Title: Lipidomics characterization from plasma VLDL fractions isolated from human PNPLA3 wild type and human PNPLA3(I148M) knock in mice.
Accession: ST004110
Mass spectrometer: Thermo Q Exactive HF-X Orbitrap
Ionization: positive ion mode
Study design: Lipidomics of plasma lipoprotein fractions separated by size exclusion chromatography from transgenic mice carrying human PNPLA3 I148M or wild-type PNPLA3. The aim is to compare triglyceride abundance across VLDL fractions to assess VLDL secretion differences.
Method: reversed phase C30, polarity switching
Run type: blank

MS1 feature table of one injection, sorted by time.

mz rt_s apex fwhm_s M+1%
855.7879 1498 2.9e5 10 -
723.7223 1498 2.7e5 9 -
871.9213 1498 2.3e5 6 -
1211.2180 1499 4.3e5 30 -
1054.0976 1499 4.2e5 20 -
364.3420 1499 3.4e5 21 -
761.6712 1500 4.6e5 55 -
224.8267 1500 4.4e5 31 -
477.4782 1500 4.0e5 27 -
976.9999 1500 3.2e5 10 -
983.0424 1501 3.9e5 16 -
815.8150 1501 3.8e5 16 -
344.2276 1501 3.4e5 6 -
463.4873 1501 3.2e5 12 -
1184.1863 1501 2.9e5 13 -
227.1866 1501 2.6e5 6 -
929.9339 1501 4.1e5 10 -
748.5251 1501 4.0e5 59 -
734.7278 1501 3.9e5 16 -
209.1535 1502 3.9e5 43 -
743.6784 1502 3.3e5 11 -
578.5716 1502 3.3e5 12 -
295.2125 1502 2.7e5 6 -
227.1754 1503 4.5e5 28 -
938.9477 1503 3.9e5 17 -
704.6911 1503 3.3e5 14 -
685.4356 1503 3.3e5 10 -
1064.1110 1504 4.4e5 15 105
536.5046 1504 4.3e5 17 -
1061.0964 1504 3.4e5 10 -
231.1349 1504 3.3e5 17 -
479.4824 1504 3.2e5 11 -
540.4476 1504 2.7e5 6 -
1106.1959 1505 3.9e5 16 -
393.3328 1505 2.8e5 9 -
227.1003 1506 4.3e5 31 -
283.2244 1506 3.7e5 10 -
559.5560 1506 3.2e5 13 -
1006.0320 1506 3.0e5 10 -
235.1299 1506 2.6e5 7 -
817.8176 1507 3.8e5 6 -
915.9446 1507 3.5e5 10 -
972.0082 1507 3.0e5 8 -
551.2402 1507 3.0e5 8 -
562.5752 1507 2.5e5 7 -
730.6583 1507 4.2e5 10 -
1015.9976 1507 3.8e5 10 -
1141.1387 1507 3.6e5 16 -
681.4843 1507 3.4e5 8 -
260.1351 1507 3.2e5 7 -
430.3644 1507 3.0e5 12 -
249.1705 1507 2.9e5 10 -
1113.1093 1508 4.7e5 28 -
726.6108 1508 4.5e5 55 -
256.1756 1508 3.7e5 91 -
230.1238 1508 2.4e5 5 -
538.5092 1509 3.7e5 13 -
760.2208 1509 3.5e5 4 -
350.2980 1510 4.6e5 32 -
927.9222 1510 4.0e5 20 -
531.5250 1510 3.0e5 10 -
659.6024 1511 3.3e5 11 -
425.3658 1511 3.1e5 7 -
551.5214 1511 3.0e5 9 -
1152.1709 1512 4.6e5 22 -
999.0374 1512 4.5e5 47 -
1063.1095 1512 4.0e5 22 -
272.1547 1512 4.0e5 23 -
512.3008 1512 3.8e5 8 -
211.1803 1512 3.7e5 24 -
898.9496 1512 3.2e5 10 -
231.0932 1513 3.9e5 40 -
834.8450 1514 4.2e5 4 -
344.2278 1514 4.1e5 19 -
594.5716 1514 3.3e5 10 -
266.1726 1514 2.9e5 14 -
209.1536 1514 2.8e5 5 -
1080.1090 1514 4.3e5 20 -
319.1724 1514 4.3e5 54 -
344.1759 1514 3.7e5 10 -
778.7836 1514 3.4e5 33 -
212.1492 1514 2.9e5 8 -
955.0108 1514 2.8e5 7 -
761.7562 1515 4.7e5 41 -
337.1043 1515 4.5e5 40 -
789.7873 1515 4.1e5 12 -
244.1654 1515 3.8e5 11 -
333.1880 1516 4.7e5 54 -
680.5784 1516 4.4e5 38 -
290.2335 1516 4.0e5 43 -
201.1596 1516 3.7e5 23 -
293.2697 1516 3.1e5 7 -
219.0857 1516 3.1e5 9 -
224.1756 1517 3.9e5 14 -
966.9791 1517 3.7e5 4 -
393.3325 1517 3.0e5 3 -
527.4351 1517 2.7e5 6 -
231.1350 1518 4.7e5 25 -
709.6129 1518 4.7e5 123 -
309.2279 1519 4.6e5 10 -
